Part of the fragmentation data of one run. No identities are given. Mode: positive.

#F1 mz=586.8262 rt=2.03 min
large (>25%): 87.044 / 133.084 / 173.076 / 177.113 / 217.102 / 261.132 / 305.156 / 349.181 / 393.206 / 437.237 / 558.018 | small (<25%): 111.042 / 365.163 / 475.997

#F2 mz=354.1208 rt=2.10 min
large (>25%): 210.037 / 221.107 / 253.079 / 279.094 / 354.124 | small (<25%): 196.096 / 209.030 / 211.039 / 212.037 / 222.109 / 247.122 / 254.083 / 255.077 / 280.095

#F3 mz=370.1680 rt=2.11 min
large (>25%): 148.048 / 176.082 | small (<25%): 123.039 / 148.082 / 177.086 / 180.065 / 229.063 / 229.916 / 232.114 / 311.189 / 331.944 / 352.163 / 353.170 / 355.951

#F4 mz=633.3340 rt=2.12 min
large (>25%): 633.339 | small (<25%): 133.085 / 137.060 / 261.132 / 305.156 / 321.128 / 343.165 / 349.185 / 393.213 / 415.198 / 437.230 / 630.330 / 630.831 / 631.321

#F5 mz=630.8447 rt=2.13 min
large (>25%): 111.044 / 129.100 / 133.085 / 177.111 / 217.106 / 261.131 / 305.156 / 349.184 / 375.205 / 393.212 / 437.231 / 481.265 | small (<25%): 89.057 / 365.159

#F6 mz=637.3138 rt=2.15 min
large (>25%): 343.163 / 344.172 | small (<25%): 345.175 / 469.254 / 470.255 / 512.241 / 634.340 / 637.322

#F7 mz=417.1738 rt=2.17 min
large (>25%): 107.048 / 130.064 / 188.070 / 294.112 | small (<25%): 108.051 / 144.079 / 146.059 / 189.073 / 234.091 / 295.116

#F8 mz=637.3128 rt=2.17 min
large (>25%): 343.165 / 344.172 | small (<25%): 345.175 / 469.254 / 512.237

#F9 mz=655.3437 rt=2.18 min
large (>25%): 655.349 | small (<25%): 133.085 / 177.115 / 217.105 / 243.123 / 305.158 / 349.185 / 393.206 / 437.241 / 481.266 / 525.294 / 652.341 / 652.843 / 653.346

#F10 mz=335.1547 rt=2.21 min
large (>25%): 229.134 / 241.099 / 257.128 | small (<25%): 212.103 / 213.101 / 226.072 / 227.077 / 228.089 / 230.135 / 240.093 / 242.101 / 255.113 / 258.133 / 285.125

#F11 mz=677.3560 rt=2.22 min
large (>25%): 111.044 / 133.086 / 236.126 / 261.131 / 305.157 / 349.185 / 393.209 / 437.241 / 481.259 / 526.299 / 674.356 / 674.870 / 675.313 / 675.359

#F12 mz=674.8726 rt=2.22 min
large (>25%): 133.086 / 205.084 / 236.131 / 261.126 / 305.155 / 349.184 / 393.209 / 394.207 / 437.235 / 481.260 / 525.298 | small (<25%): 155.071 / 217.103 / 331.171

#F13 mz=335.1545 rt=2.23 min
large (>25%): 229.134 / 243.111 / 257.129 / 285.123 | small (<25%): 212.108 / 214.117 / 215.082 / 215.116 / 226.078 / 228.091 / 240.089 / 241.098 / 242.105 / 258.131

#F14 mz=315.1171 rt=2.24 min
large (>25%): 123.042 / 133.064 / 145.063 | small (<25%): 105.069 / 107.048 / 134.065 / 149.058 / 161.060 / 165.055 / 175.075 / 177.056 / 233.093 / 261.090 / 279.099

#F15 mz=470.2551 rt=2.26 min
large (>25%): 345.180 | small (<25%): 152.069 / 166.086 / 178.088 / 180.104 / 285.161 / 327.173 / 344.174 / 346.183

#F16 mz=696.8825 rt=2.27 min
large (>25%): 89.059 / 133.085 / 199.095 / 243.126 / 261.126 / 305.155 / 349.186 / 393.216 / 394.209 / 437.233 / 481.265 / 525.304 / 569.316 / 613.350

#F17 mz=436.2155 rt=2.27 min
large (>25%): 311.140 | small (<25%): 146.059 / 169.066 / 174.051 / 187.093 / 187.148 / 202.107 / 251.113 / 252.123 / 288.097 / 293.125 / 296.122 / 312.143 / 329.153

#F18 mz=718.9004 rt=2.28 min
large (>25%): 133.085 / 155.070 / 177.112 / 305.157 / 349.186 / 375.190 / 393.213 / 437.229 / 438.246 / 481.259 / 525.291 / 569.325 / 697.347 | small (<25%): 217.096

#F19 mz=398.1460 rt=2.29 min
large (>25%): 221.106 / 253.079 / 279.094 | small (<25%): 115.959 / 133.970 / 210.038 / 222.112 / 247.122 / 254.082 / 255.077 / 280.098

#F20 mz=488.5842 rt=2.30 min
large (>25%): 196.107 / 474.358 | small (<25%): 128.070 / 178.097 / 197.114 / 299.235

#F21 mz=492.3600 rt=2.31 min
large (>25%): 474.356 / 475.361 | small (<25%): 128.069 / 476.365

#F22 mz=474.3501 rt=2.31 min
large (>25%): 100.075 / 128.068 / 149.095 / 161.131 / 229.050 / 345.183 / 346.180 / 437.239 / 471.269 | small (<25%): 116.071 / 127.091 / 132.102 / 283.240 / 299.238

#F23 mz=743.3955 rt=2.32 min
large (>25%): 743.403 | small (<25%): 133.083 / 177.111 / 180.101 / 217.103 / 305.156 / 349.184 / 437.233 / 481.264 / 525.285 / 526.289 / 569.311 / 740.391 / 740.900

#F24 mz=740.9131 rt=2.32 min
large (>25%): 133.086 / 287.150 / 377.134 / 393.215 / 437.228 / 481.266 / 525.287 / 569.319 | small (<25%): 109.061 / 177.108 / 305.154 / 331.167 / 343.167 / 394.211

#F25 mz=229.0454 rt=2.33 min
large (>25%): 128.060 / 157.064 / 185.058 | small (<25%): 103.052 / 129.068 / 131.048 / 139.052 / 155.059 / 158.067 / 168.056 / 173.058 / 183.042 / 184.051 / 186.062

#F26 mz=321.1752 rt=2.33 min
large (>25%): 108.079 / 136.074 / 150.090 / 168.101 / 178.086 | small (<25%): 109.085 / 126.092 / 134.095 / 137.078 / 151.093 / 179.089 / 196.094 / 233.163

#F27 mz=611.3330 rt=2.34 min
large (>25%): 344.171 / 468.249 / 469.254 / 593.332 | small (<25%): 180.101 / 301.152 / 302.155 / 329.151 / 343.165 / 345.175 / 467.239 / 470.257 / 594.336 / 595.341

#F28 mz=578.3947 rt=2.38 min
large (>25%): 161.132 / 255.210 / 560.394 | small (<25%): 107.086 / 114.090 / 126.126 / 145.051 / 145.099 / 147.115 / 256.213 / 273.221 / 435.274 / 561.398 / 562.402

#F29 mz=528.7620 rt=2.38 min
large (>25%): 114.089 / 115.039 / 124.113 / 126.128 / 161.131 / 255.212 / 256.208 / 341.066 / 416.355 / 437.243 / 457.706 / 479.137 / 519.771 / 527.227

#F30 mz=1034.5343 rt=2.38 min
large (>25%): 127.040 / 145.049 / 255.211 / 416.353 / 435.287 / 578.403 | small (<25%): 136.076 / 167.077 / 273.217 / 417.352 / 484.116 / 630.162 / 719.233 / 902.491

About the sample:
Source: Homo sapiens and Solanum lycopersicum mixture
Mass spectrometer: maXis
This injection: extract: 70/30 methanol/water, SPE Oasis HLB; material: mixture of human serum (NIST SRM 1950), human fecal extracts and tomato seedling extract; serum percent: 25
Title: Gradient benchmark dataset for ordination methods (q-TOF data only)
